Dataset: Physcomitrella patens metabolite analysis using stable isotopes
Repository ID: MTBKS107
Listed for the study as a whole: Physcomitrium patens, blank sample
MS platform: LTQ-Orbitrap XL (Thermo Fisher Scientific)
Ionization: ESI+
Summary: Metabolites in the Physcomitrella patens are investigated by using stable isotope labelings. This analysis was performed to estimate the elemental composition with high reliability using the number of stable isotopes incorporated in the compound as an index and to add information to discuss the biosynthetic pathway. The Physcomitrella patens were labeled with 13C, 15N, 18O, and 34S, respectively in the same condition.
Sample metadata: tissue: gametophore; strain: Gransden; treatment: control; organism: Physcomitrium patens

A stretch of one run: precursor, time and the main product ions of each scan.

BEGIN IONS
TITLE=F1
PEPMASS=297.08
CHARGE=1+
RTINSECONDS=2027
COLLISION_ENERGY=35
281.11 100
279.18 9
END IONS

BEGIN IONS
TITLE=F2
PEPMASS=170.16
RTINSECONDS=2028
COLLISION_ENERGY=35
170.21 7
162.02 3
160.98 9
157.72 3
155.14 6
153.03 14
152.09 44
150.06 5
149.21 6
142.00 30
140.86 36
140.08 7
135.07 11
134.11 6
128.96 33
128.06 9
127.04 3
126.09 8
125.13 5
124.12 18
114.10 7
112.05 17
110.09 17
109.09 10
100.15 2
92.06 16
86.01 5
83.98 18
71.97 3
60.00 52
59.02 100
58.04 57
END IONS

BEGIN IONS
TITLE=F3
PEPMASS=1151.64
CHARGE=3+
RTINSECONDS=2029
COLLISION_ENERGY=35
1590.25 5
1589.21 6
1546.97 7
1546.21 8
1545.47 8
1490.59 43
1489.36 100
1488.37 5
1481.29 6
1480.55 13
1479.70 4
1446.94 6
1446.12 13
1445.42 8
1403.31 4
1389.00 7
1388.00 11
1281.00 6
1224.92 9
1224.02 15
1219.38 4
1168.42 4
1139.98 17
1134.21 8
1124.77 4
1118.88 6
1118.00 10
1082.77 10
1082.00 5
1026.31 4
1025.65 6
1007.32 7
976.24 6
932.89 7
477.01 5
458.99 7
END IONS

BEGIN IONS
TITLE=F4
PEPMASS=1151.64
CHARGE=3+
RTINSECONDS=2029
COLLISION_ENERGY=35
1579.95 5
1545.55 12
1536.51 3
1489.75 10
1488.85 100
1480.57 5
1479.88 42
1446.26 3
1445.19 27
1436.20 7
1388.33 3
1387.66 3
1379.56 4
1347.78 5
1344.71 3
1290.24 15
1223.73 9
1219.44 5
1142.38 7
1139.71 39
1133.38 12
1130.67 9
1127.69 4
1117.73 6
1097.89 7
1082.11 11
1051.91 9
1030.62 5
1025.55 5
990.32 3
976.08 9
975.10 5
964.81 3
932.64 9
564.01 5
459.07 5
END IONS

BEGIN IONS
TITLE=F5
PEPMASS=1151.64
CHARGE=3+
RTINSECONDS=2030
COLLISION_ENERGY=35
1589.72 6
1547.05 4
1546.40 10
1545.64 5
1491.24 5
1489.78 100
1488.69 5
1480.98 19
1480.10 9
1446.20 19
1436.90 3
1403.20 3
1388.93 6
1388.22 7
1344.74 3
1291.49 3
1290.33 4
1280.93 6
1224.45 12
1168.28 3
1167.46 4
1140.26 34
1134.85 3
1134.11 6
1124.95 4
1118.40 9
1083.29 4
1082.58 8
1026.39 9
1008.51 3
1007.28 4
977.25 3
976.31 4
932.86 4
477.04 3
459.03 7
END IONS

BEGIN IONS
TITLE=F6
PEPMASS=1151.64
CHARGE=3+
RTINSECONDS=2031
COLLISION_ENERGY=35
1590.14 8
1589.29 9
1547.00 8
1546.03 16
1545.28 7
1490.11 100
1489.14 88
1488.53 14
1481.08 12
1480.10 16
1446.33 13
1445.60 19
1403.26 5
1388.44 15
1387.78 5
1290.35 6
1280.53 14
1224.86 6
1223.94 19
1167.90 8
1140.23 14
1139.57 8
1134.60 6
1133.76 7
1120.18 5
1119.00 6
1117.96 15
1083.40 7
1082.40 19
1026.72 5
1025.74 14
1007.33 7
976.88 6
932.55 6
476.98 6
459.03 13
END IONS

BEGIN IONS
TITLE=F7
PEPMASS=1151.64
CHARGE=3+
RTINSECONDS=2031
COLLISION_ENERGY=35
1590.21 6
1589.33 9
1545.90 25
1490.81 9
1489.92 36
1489.23 100
1481.06 12
1480.28 25
1446.00 23
1445.20 5
1436.79 4
1388.97 4
1388.15 12
1344.70 6
1290.27 6
1280.83 10
1224.64 7
1223.93 12
1167.81 9
1140.01 40
1134.27 5
1124.82 6
1120.12 4
1118.82 4
1118.20 8
1117.58 5
1082.81 14
1082.12 6
1060.05 6
1025.84 11
1007.38 6
976.49 9
932.76 8
564.14 4
476.98 7
459.08 9
END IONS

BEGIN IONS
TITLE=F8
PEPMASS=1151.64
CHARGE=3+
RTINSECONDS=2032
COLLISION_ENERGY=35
1590.64 10
1547.37 10
1546.72 10
1491.47 11
1490.73 76
1490.12 100
1489.46 18
1483.13 7
1482.36 13
1481.50 79
1480.61 35
1447.50 14
1446.86 14
1446.01 10
1437.96 14
1390.96 6
1390.19 8
1389.29 20
1388.60 13
1345.42 9
1281.44 10
1225.33 26
1224.27 22
1168.27 16
1140.88 81
1134.70 31
1131.80 9
1125.45 17
1119.41 9
1118.30 9
1083.85 7
1082.90 18
1026.41 15
976.95 19
933.16 6
458.81 17
END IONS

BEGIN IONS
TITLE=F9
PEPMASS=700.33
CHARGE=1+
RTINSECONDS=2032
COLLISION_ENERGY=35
682.35 20
681.71 4
656.36 3
578.26 3
577.25 100
563.25 68
551.27 15
442.37 4
428.21 7
426.15 3
418.10 27
295.24 4
END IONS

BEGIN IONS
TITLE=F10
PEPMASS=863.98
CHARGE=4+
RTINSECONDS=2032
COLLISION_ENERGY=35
1167.14 13
1153.39 13
1117.79 13
1082.33 31
1059.88 13
1048.64 20
1031.03 30
1026.28 34
1025.59 63
1011.51 23
1002.87 12
1002.17 21
993.14 74
976.20 60
961.13 13
952.05 23
933.35 23
932.59 100
904.41 20
897.62 36
896.96 64
823.44 20
821.79 32
812.84 39
808.52 17
795.30 24
786.88 24
786.27 52
767.13 31
751.72 14
742.70 40
716.67 60
693.13 23
636.88 21
574.87 18
459.11 15
END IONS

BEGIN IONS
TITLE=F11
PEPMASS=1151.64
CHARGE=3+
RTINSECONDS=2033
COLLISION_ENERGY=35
1590.15 4
1589.32 5
1546.43 6
1545.59 8
1502.43 3
1491.16 6
1489.57 100
1481.02 9
1480.08 8
1446.48 10
1445.55 12
1388.90 4
1388.06 8
1344.55 3
1291.31 3
1290.27 3
1281.31 4
1280.44 6
1224.46 11
1223.58 4
1167.39 7
1140.37 8
1139.63 6
1133.98 4
1124.63 3
1118.66 3
1117.92 6
1082.85 9
1082.06 4
1026.30 5
1025.62 4
1007.36 3
976.38 6
932.87 5
476.97 3
459.01 6
END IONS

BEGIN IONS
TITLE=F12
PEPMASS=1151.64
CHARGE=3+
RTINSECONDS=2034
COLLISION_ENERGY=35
1589.52 8
1545.97 19
1489.97 53
1489.17 100
1480.98 13
1480.27 16
1446.18 17
1445.35 10
1436.69 7
1403.20 4
1388.43 14
1387.68 4
1345.31 4
1344.52 5
1290.35 5
1280.56 10
1224.91 4
1224.04 17
1219.18 4
1167.75 5
1140.01 37
1131.17 3
1124.93 5
1120.43 4
1118.70 4
1117.90 13
1082.43 16
1059.90 4
1026.21 9
1025.36 6
1007.36 5
976.43 7
932.70 6
564.18 4
477.04 5
459.06 7
END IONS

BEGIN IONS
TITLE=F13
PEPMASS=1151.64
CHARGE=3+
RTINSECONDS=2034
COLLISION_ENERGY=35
1590.28 7
1581.79 6
1547.06 14
1546.16 10
1537.96 6
1537.15 5
1491.79 18
1490.81 69
1490.14 97
1489.29 33
1481.67 92
1480.67 38
1447.42 14
1446.62 36
1438.32 10
1437.64 10
1389.33 23
1388.45 9
1281.69 8
1281.03 17
1225.30 17
1224.41 8
1140.74 100
1134.61 23
1125.71 7
1119.84 7
1119.00 7
1118.20 15
1083.86 11
1082.67 8
1060.43 9
1026.84 7
1026.08 12
932.99 12
460.12 8
458.91 10
END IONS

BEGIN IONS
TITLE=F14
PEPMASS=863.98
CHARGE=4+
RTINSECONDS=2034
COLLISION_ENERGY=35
1223.89 13
1167.60 14
1082.78 19
1059.81 11
1048.99 15
1030.98 23
1026.39 27
1025.75 48
1011.34 16
1002.94 23
1002.27 10
993.29 100
977.24 11
976.25 51
960.97 17
952.00 16
932.78 98
897.66 41
897.04 45
876.71 18
823.90 18
822.41 14
821.75 33
812.95 34
795.93 12
786.39 66
766.86 10
751.74 13
743.02 48
716.78 52
702.24 16
693.22 12
636.82 20
574.99 14
477.03 13
458.94 15
END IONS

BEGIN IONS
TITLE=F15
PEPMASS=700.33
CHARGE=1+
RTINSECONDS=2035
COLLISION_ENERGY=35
682.37 19
681.75 4
656.38 3
578.30 4
577.22 100
563.28 73
551.24 14
442.26 6
428.30 8
426.30 4
418.16 28
400.30 2
295.24 5
END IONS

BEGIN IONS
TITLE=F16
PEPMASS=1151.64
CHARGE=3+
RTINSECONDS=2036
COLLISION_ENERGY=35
1589.68 9
1546.65 11
1545.77 18
1490.51 52
1489.87 51
1489.13 100
1480.85 25
1479.98 13
1446.64 19
1445.64 21
1403.39 6
1388.45 16
1345.47 6
1344.53 7
1290.24 7
1281.45 9
1280.41 9
1224.95 10
1224.00 17
1219.14 6
1168.31 6
1167.42 11
1140.62 10
1139.88 20
1133.85 7
1124.81 6
1118.38 12
1117.65 9
1083.37 11
1082.40 22
1025.80 17
1007.41 6
976.85 11
933.24 7
477.00 9
459.06 10
END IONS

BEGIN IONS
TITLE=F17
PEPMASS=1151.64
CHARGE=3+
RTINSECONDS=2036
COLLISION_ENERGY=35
1951.41 5
1643.06 6
1589.16 7
1545.47 13
1536.24 13
1532.91 5
1502.67 4
1489.30 26
1488.65 64
1480.57 18
1479.83 100
1445.83 5
1445.23 9
1436.34 19
1387.70 15
1344.48 12
1314.21 8
1280.03 5
1224.69 7
1223.45 5
1219.27 5
1167.54 5
1139.61 60
1133.65 37
1124.39 16
1118.08 13
1097.23 5
1082.22 7
1024.81 7
1008.71 4
1007.49 5
976.22 7
897.08 9
564.12 7
477.14 5
346.06 4
END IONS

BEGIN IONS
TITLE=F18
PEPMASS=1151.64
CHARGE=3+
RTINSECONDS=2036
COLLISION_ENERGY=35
1590.39 3
1589.63 6
1546.53 11
1545.67 6
1489.80 100
1488.72 5
1481.00 17
1480.07 8
1446.57 13
1445.71 7
1437.40 6
1404.07 3
1388.92 6
1388.17 6
1344.70 3
1290.22 3
1281.18 4
1280.39 3
1224.88 6
1224.24 5
1168.26 3
1167.56 3
1140.28 29
1134.27 4
1125.04 3
1118.89 3
1118.06 6
1083.36 4
1082.51 7
1026.44 6
1025.65 3
1007.30 3
976.49 4
932.83 4
476.98 3
459.02 5
END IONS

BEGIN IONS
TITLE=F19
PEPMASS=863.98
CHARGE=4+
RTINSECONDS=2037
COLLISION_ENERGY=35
1167.50 11
1143.94 12
1082.75 10
1059.88 14
1030.92 40
1025.79 51
1011.58 23
1002.48 15
993.26 83
976.61 32
975.92 27
932.77 100
920.42 11
904.58 13
897.26 76
895.39 15
882.59 10
824.45 10
823.65 25
822.33 14
821.54 17
813.56 10
812.77 22
795.46 26
786.46 50
766.92 14
751.87 19
742.98 35
717.13 18
716.38 13
702.34 13
693.30 24
636.91 18
575.12 18
477.12 10
459.06 15
END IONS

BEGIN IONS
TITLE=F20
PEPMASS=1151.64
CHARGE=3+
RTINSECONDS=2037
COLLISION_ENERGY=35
1591.42 16
1590.40 7
1547.61 32
1546.39 12
1538.06 9
1491.36 65
1490.75 100
1489.97 69
1482.09 31
1481.10 44
1447.92 9
1447.04 24
1446.13 8
1438.25 18
1390.02 13
1389.16 21
1345.30 7
1293.72 7
1282.33 14
1281.35 18
1225.66 21
1224.98 22
1169.06 12
1168.10 7
1141.05 94
1126.38 9
1119.58 16
1083.79 10
1082.95 19
1055.06 9
1027.43 11
1026.35 8
976.35 9
934.36 9
459.03 8
346.17 7
END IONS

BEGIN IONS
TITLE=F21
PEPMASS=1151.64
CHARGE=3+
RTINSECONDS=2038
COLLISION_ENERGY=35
1589.85 7
1589.12 7
1546.89 10
1545.78 18
1502.25 7
1491.02 14
1490.02 95
1489.10 100
1480.70 28
1479.71 6
1447.01 9
1446.33 13
1445.46 17
1403.26 7
1389.13 9
1388.34 14
1345.03 9
1291.33 5
1281.45 5
1280.56 13
1224.97 11
1224.05 20
1167.80 10
1140.05 26
1133.98 6
1118.90 8
1118.04 16
1082.52 16
1026.67 7
1025.79 14
1007.39 8
977.20 5
976.40 11
933.18 6
476.98 7
459.01 11
END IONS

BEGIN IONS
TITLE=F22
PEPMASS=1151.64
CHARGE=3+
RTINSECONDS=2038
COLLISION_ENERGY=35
1579.79 7
1545.53 11
1536.30 14
1512.58 5
1488.82 44
1480.60 25
1479.77 100
1451.09 6
1445.61 6
1444.94 15
1437.02 6
1436.40 16
1403.46 5
1387.83 19
1344.70 8
1223.73 15
1167.31 8
1139.75 32
1134.77 7
1133.78 17
1132.86 8
1125.33 7
1124.48 38
1117.99 16
1087.39 5
1061.50 4
1053.95 7
1037.26 6
1030.44 6
1024.62 5
986.96 5
976.03 8
932.94 10
823.50 4
661.37 6
476.94 6
END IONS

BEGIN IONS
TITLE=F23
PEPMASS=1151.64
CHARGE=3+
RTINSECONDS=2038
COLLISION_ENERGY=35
1589.61 7
1546.45 13
1545.73 6
1489.76 100
1488.75 6
1480.98 19
1480.21 11
1446.23 17
1436.91 2
1403.38 2
1389.00 6
1388.24 6
1345.28 4
1344.47 3
1290.97 3
1280.92 10
1224.86 7
1224.12 9
1220.16 2
1168.39 4
1167.50 3
1140.26 24
1134.30 4
1124.90 5
1119.15 3
1118.24 8
1083.25 3
1082.63 9
1059.91 3
1026.37 6
1025.45 2
1007.25 4
976.57 5
932.96 3
477.03 3
459.05 7
END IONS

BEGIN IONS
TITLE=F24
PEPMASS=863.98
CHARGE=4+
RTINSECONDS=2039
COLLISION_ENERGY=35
1167.41 19
1153.17 10
1082.64 20
1060.00 15
1048.87 13
1031.01 23
1025.85 54
1011.45 27
1003.14 11
1002.44 22
993.24 71
976.33 49
961.45 11
952.02 17
932.78 100
914.31 18
904.56 16
898.16 11
897.36 88
882.58 10
876.71 20
830.82 13
823.72 22
822.38 22
821.77 25
812.96 35
808.28 11
795.35 16
786.40 51
766.97 12
751.82 21
742.88 50
716.66 46
693.41 33
636.85 13
575.00 16
END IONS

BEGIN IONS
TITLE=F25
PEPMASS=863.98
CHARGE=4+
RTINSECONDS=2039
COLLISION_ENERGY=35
1807.71 16
1254.33 28
1206.38 44
1082.85 22
1073.51 35
1049.17 31
1031.36 20
1030.61 88
1026.28 19
1003.11 40
993.12 41
960.97 20
933.10 15
932.44 42
897.17 28
876.59 39
846.45 28
845.58 100
830.25 32
828.93 28
821.60 20
812.70 20
786.93 25
786.24 36
758.06 21
730.24 19
716.58 17
714.41 18
702.17 42
700.57 16
684.37 22
610.28 27
575.32 69
573.10 15
561.29 18
538.90 22
END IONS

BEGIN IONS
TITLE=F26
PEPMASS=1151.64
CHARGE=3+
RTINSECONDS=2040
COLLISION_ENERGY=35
1590.12 10
1589.09 6
1546.61 16
1545.47 14
1491.02 22
1490.02 79
1489.14 100
1480.95 14
1480.12 20
1447.03 7
1446.02 29
1445.17 8
1403.23 6
1388.97 11
1387.99 11
1344.40 6
1290.43 8
1281.33 8
1280.37 9
1224.91 14
1223.91 19
1167.93 7
1140.72 10
1140.01 19
1134.20 7
1119.53 8
1117.98 15
1082.89 13
1082.25 12
1026.50 9
1025.66 14
1007.26 7
976.78 7
932.72 8
477.04 6
459.10 14
END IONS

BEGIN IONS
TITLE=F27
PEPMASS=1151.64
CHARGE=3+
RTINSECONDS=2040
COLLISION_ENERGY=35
1589.16 11
1579.51 9
1545.42 29
1540.40 4
1538.12 7
1536.42 21
1516.51 6
1489.74 9
1488.82 67
1479.86 100
1446.36 7
1445.28 23
1436.40 21
1389.56 5
1388.46 6
1387.68 14
1344.92 6
1290.39 4
1283.93 10
1280.36 6
1223.67 29
1139.55 61
1134.82 10
1133.69 29
1130.54 9
1124.49 11
1120.12 7
1118.21 6
1106.16 5
1082.04 9
1051.24 5
1025.67 7
1024.80 6
989.65 5
564.26 6
459.12 8
END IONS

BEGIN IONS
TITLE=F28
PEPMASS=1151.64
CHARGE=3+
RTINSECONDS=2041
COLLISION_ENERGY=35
1590.32 3
1589.45 4
1546.61 11
1545.99 7
1489.76 100
1488.75 7
1480.94 18
1480.06 6
1446.24 12
1445.48 6
1436.89 3
1389.40 3
1388.76 7
1388.01 4
1345.13 5
1290.46 3
1281.18 6
1224.52 14
1220.29 3
1168.32 4
1167.35 5
1140.27 30
1139.62 3
1134.14 4
1124.94 3
1118.58 5
1117.88 5
1083.23 4
1082.56 12
1025.94 7
1007.29 3
977.15 3
976.39 4
933.16 4
477.04 3
459.04 5
END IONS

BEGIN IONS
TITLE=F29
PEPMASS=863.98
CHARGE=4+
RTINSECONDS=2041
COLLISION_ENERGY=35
1082.58 23
1059.79 26
1030.71 56
1026.29 47
1025.52 40
1011.54 36
1002.55 25
994.27 17
993.13 100
976.84 39
976.11 41
963.98 16
960.96 17
951.93 15
933.20 62
932.56 74
920.31 17
914.24 23
904.16 14
897.67 39
897.02 57
895.48 16
882.55 26
823.74 25
821.87 36
813.28 16
812.65 26
795.30 19
786.46 81
766.87 16
742.94 50
717.11 14
716.44 35
693.12 14
636.85 23
575.08 25
END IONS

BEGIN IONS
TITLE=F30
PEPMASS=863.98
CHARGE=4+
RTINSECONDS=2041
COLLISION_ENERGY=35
1749.90 30
1185.00 31
1167.52 25
1139.09 52
1120.31 35
1082.61 63
1030.65 35
1025.88 58
1011.36 54
1008.65 23
993.34 68
992.74 68
977.31 24
976.14 88
960.72 49
932.52 100
928.79 23
895.62 31
846.32 93
845.28 87
835.21 57
819.23 41
805.06 43
795.44 34
786.04 58
776.20 32
766.70 45
742.24 31
716.96 29
701.14 35
672.51 23
636.85 26
589.26 21
586.97 35
458.81 21
380.82 25
END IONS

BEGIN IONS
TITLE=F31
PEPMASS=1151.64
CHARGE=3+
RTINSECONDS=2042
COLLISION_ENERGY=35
1589.30 9
1546.41 17
1545.42 6
1490.55 44
1489.89 32
1489.21 100
1481.65 6
1480.84 11
1480.01 9
1447.02 4
1446.23 16
1445.41 12
1388.71 6
1388.05 12
1344.79 5
1290.25 6
1281.35 6
1280.46 9
1224.63 8
1223.97 12
1219.30 5
1167.42 8
1140.39 16
1139.76 14
1134.02 9
1120.36 4
1118.55 9
1117.80 8
1083.19 9
1082.29 17
1026.02 14
1007.35 7
976.45 8
932.70 5
476.95 5
459.04 8
END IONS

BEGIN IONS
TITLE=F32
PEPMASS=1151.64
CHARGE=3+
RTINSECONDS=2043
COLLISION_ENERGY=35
1588.73 10
1546.49 6
1545.71 19
1536.89 11
1536.18 29
1502.49 9
1491.43 10
1488.72 99
1480.70 8
1479.84 98
1446.21 7
1445.33 13
1436.16 27
1399.20 8
1387.49 6
1285.48 14
1280.05 8
1223.71 29
1188.53 8
1166.95 24
1139.59 100
1133.70 60
1130.54 26
1124.32 48
1097.12 7
1093.07 7
1081.62 14
1080.90 7
1054.47 6
1025.87 21
1021.88 7
998.73 10
976.84 7
791.02 5
459.16 11
441.36 10
END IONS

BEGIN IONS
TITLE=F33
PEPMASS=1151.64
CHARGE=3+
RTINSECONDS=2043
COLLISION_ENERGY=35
1590.04 4
1589.33 3
1546.43 16
1545.71 5
1537.44 4
1489.82 100
1488.86 9
1481.23 14
1480.29 14
1446.48 11
1445.76 10
1389.14 5
1388.30 8
1345.21 3
1291.33 3
1290.41 5
1281.42 4
1280.62 4
1224.73 8
1223.97 6
1168.32 5
1167.54 3
1140.23 27
1134.37 4
1118.57 9
1083.25 7
1082.51 7
1060.36 3
1026.34 6
1025.51 3
1008.26 3
1007.28 4
976.23 3
932.93 3
477.05 4
459.01 5
END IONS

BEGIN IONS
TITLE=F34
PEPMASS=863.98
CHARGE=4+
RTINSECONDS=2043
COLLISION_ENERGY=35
1167.11 12
1117.85 14
1082.42 16
1059.89 19
1031.45 14
1030.73 22
1025.85 69
1012.15 10
1011.40 19
1002.87 14
994.50 9
993.19 100
976.22 44
964.12 9
961.12 18
933.11 66
932.49 61
897.30 80
895.55 10
882.50 15
823.35 16
821.97 28
812.98 26
795.40 29
786.47 48
767.07 20
752.01 21
742.94 33
716.62 54
701.98 9
693.52 32
688.02 14
636.89 18
601.44 10
575.17 16
459.15 10
END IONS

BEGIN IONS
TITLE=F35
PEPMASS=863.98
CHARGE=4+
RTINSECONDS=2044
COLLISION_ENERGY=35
1502.15 34
1188.04 30
1156.35 22
1153.53 30
1118.34 60
1117.72 34
1098.73 16
1082.13 20
1026.28 19
1012.00 29
963.94 37
961.74 31
932.81 46
924.07 34
920.58 45
897.13 28
895.18 20
846.56 32
845.34 100
832.39 24
831.16 26
827.07 21
824.21 24
797.63 26
786.76 66
782.24 51
779.23 18
778.57 16
766.73 16
733.58 44
717.04 61
702.77 27
701.63 51
613.53 18
553.92 28
432.89 45
END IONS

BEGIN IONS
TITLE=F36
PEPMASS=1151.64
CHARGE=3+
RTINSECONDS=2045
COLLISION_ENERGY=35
1590.11 7
1589.26 8
1546.55 12
1545.66 17
1502.29 5
1490.02 100
1489.03 92
1481.61 6
1480.76 14
1480.04 15
1446.67 16
1445.56 23
1388.71 15
1387.84 5
1345.08 5
1290.33 8
1281.45 7
1280.53 11
1224.65 8
1223.89 14
1219.30 6
1168.18 6
1167.37 8
1140.16 15
1134.18 13
1118.44 14
1117.61 7
1082.99 16
1082.16 9
1026.31 15
1025.45 6
1007.36 8
976.31 10
932.82 7
477.08 6
459.03 10
END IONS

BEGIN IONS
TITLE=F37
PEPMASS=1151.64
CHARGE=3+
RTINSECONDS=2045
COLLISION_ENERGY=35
1589.48 10
1546.34 8
1545.57 11
1490.69 6
1489.53 100
1488.80 22
1480.96 14
1480.29 16
1479.66 5
1446.41 5
1445.69 19
1436.98 4
1403.53 3
1388.91 3
1388.21 13
1345.08 3
1344.46 4
1280.92 10
1224.85 6
1224.08 14
1167.45 7
1140.02 31
1134.11 7
1124.73 4
1120.56 3
1118.65 5
1117.88 10
1093.83 4
1082.82 13
1082.02 6
1026.05 10
1007.33 6
976.31 7
932.80 4
459.05 8
345.96 3
END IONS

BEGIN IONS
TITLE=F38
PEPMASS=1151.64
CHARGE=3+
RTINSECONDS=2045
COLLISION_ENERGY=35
1590.54 5
1546.96 26
1545.69 7
1537.76 7
1492.75 5
1491.57 5
1490.51 100
1489.68 39
1481.99 27
1481.21 59
1480.26 13
1447.46 6
1446.73 11
1445.60 6
1437.85 7
1437.15 4
1389.12 19
1282.04 4
1281.32 8
1225.81 4
1224.77 18
1141.48 8
1140.72 49
1134.90 14
1131.99 5
1125.26 10
1119.40 7
1118.72 10
1083.65 5
1083.00 11
1054.38 9
1027.28 6
1026.17 4
1009.16 4
976.73 5
459.06 6
END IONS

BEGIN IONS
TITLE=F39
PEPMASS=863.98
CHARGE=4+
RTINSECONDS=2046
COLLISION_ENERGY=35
1117.79 14
1082.74 19
1082.03 14
1059.97 28
1031.16 29
1030.52 20
1026.35 42
1025.61 38
1011.53 40
1002.36 17
993.19 100
987.03 12
976.32 63
960.98 17
951.93 15
933.24 46
932.51 61
920.12 15
904.19 13
897.27 76
896.52 14
876.51 13
830.76 13
823.71 37
821.75 38
812.96 36
795.20 16
786.33 50
767.08 25
742.89 43
717.08 17
716.45 35
693.21 31
636.76 16
476.88 12
459.07 13
END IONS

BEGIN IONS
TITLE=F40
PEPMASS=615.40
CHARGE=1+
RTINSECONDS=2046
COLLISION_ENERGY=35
597.36 21
579.47 4
523.36 100
509.30 3
505.37 3
453.37 3
439.28 4
407.25 3
389.32 5
378.28 3
377.30 11
359.24 2
325.26 2
315.19 3
311.12 2
299.31 4
297.21 4
287.32 3
286.19 26
285.13 5
273.30 2
271.28 4
233.17 5
225.20 3
221.18 9
207.26 2
197.26 2
END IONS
